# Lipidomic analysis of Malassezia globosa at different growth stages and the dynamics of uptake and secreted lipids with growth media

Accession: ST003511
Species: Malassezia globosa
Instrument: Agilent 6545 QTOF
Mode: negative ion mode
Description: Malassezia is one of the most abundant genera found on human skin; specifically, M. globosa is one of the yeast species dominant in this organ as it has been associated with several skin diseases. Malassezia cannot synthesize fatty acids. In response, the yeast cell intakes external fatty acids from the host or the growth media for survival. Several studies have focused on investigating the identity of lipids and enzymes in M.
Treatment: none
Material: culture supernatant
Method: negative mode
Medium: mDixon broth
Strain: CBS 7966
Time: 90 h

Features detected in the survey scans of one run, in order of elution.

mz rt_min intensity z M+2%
397.228 1.22 9.7e2 - -
907.577 1.23 2.4e3 - -
942.633 1.23 1.8e3 - -
132.013 1.23 1.8e3 - -
353.202 1.23 1.6e3 - -
928.598 1.23 1.4e3 - -
104.997 1.23 1.3e3 - -
922.547 1.23 1.2e3 1 -
907.604 1.23 1.1e3 - -
545.291 1.23 2.2e3 - -
856.598 1.23 1.8e3 1 -
130.996 1.23 1.4e3 - -
494.297 1.23 1.3e3 - -
337.207 1.23 1.1e3 - -
595.294 1.24 2.3e3 1 33
853.525 1.24 2.2e3 - -
838.583 1.24 2.0e3 - -
495.296 1.24 2.0e3 - -
839.587 1.24 1.9e3 - -
823.556 1.24 1.8e3 - -
570.297 1.24 1.3e3 - -
548.294 1.24 1.2e3 - -
543.297 1.24 1.1e3 - -
705.442 1.24 1.1e3 - -
1267.821 1.24 9.3e2 1 62
858.579 1.24 2.0e3 - -
404.368 1.24 1.3e3 - -
1230.846 1.24 1.2e3 - -
1328.281 1.24 1.1e3 - -
877.491 1.25 2.1e3 1 71
496.297 1.25 1.8e3 - -
487.266 1.25 1.4e3 1 77
809.256 1.25 1.4e3 1 -
546.291 1.25 1.1e3 - -
1271.834 1.25 9.4e2 1 -
882.572 1.25 9.1e2 - -
883.558 1.25 9.1e2 - -
1261.805 1.25 2.2e3 1 39
475.267 1.25 1.6e3 - -
854.528 1.25 1.4e3 - -
221.155 1.25 1.4e3 - -
547.296 1.25 1.3e3 - -
824.559 1.25 1.3e3 - -
527.285 1.25 1.2e3 - -
541.281 1.25 1.0e3 - -
809.450 1.25 1.0e3 - -
521.293 1.26 2.3e3 - -
861.582 1.26 2.0e3 - -
421.228 1.26 1.6e3 - -
571.294 1.26 1.6e3 1 -
297.154 1.26 1.3e3 - -
537.291 1.27 2.0e3 - -
381.233 1.27 1.2e3 - -
493.284 1.27 1.0e3 - -
523.288 1.27 2.4e3 - -
566.294 1.27 1.8e3 - -
898.606 1.27 1.8e3 1 -
236.106 1.27 1.3e3 - -
542.301 1.27 1.3e3 - -
549.288 1.27 1.1e3 - -
928.599 1.28 2.4e3 1 22
1318.874 1.28 2.3e3 1 52
313.239 1.28 2.0e3 - -
939.632 1.28 1.5e3 1 -
309.174 1.28 1.5e3 - -
909.590 1.28 1.2e3 - -
1300.863 1.28 1.0e3 - -
1340.860 1.28 9.3e2 1 -
239.165 1.28 9.1e2 - -
576.227 1.28 2.1e3 - -
892.578 1.28 1.5e3 1 -
967.628 1.28 1.5e3 1 38
435.297 1.28 1.2e3 - -
544.294 1.28 1.0e3 - -
176.020 1.28 9.2e2 - -
742.459 1.29 2.1e3 1 -
574.270 1.29 2.1e3 - -
907.607 1.29 2.0e3 1 -
961.597 1.29 1.8e3 1 32
563.315 1.29 1.6e3 - -
588.328 1.29 1.4e3 - -
1468.871 1.29 1.1e3 1 -
565.236 1.29 1.0e3 - -
538.294 1.29 1.0e3 - -
770.490 1.29 1.8e3 1 -
389.271 1.29 1.4e3 - -
774.463 1.29 1.2e3 1 -
600.324 1.29 1.1e3 - -
814.515 1.29 9.4e2 - -
1452.901 1.29 9.1e2 1 -
561.308 1.30 1.8e3 - -
519.314 1.30 1.6e3 - -
979.608 1.30 1.4e3 1 -
501.303 1.30 1.2e3 - -
577.229 1.30 1.1e3 - -
635.323 1.30 1.1e3 - -
991.568 1.30 1.0e3 - -
786.486 1.30 9.8e2 1 -
634.320 1.30 1.0e3 - -
898.537 1.30 9.7e2 1 -
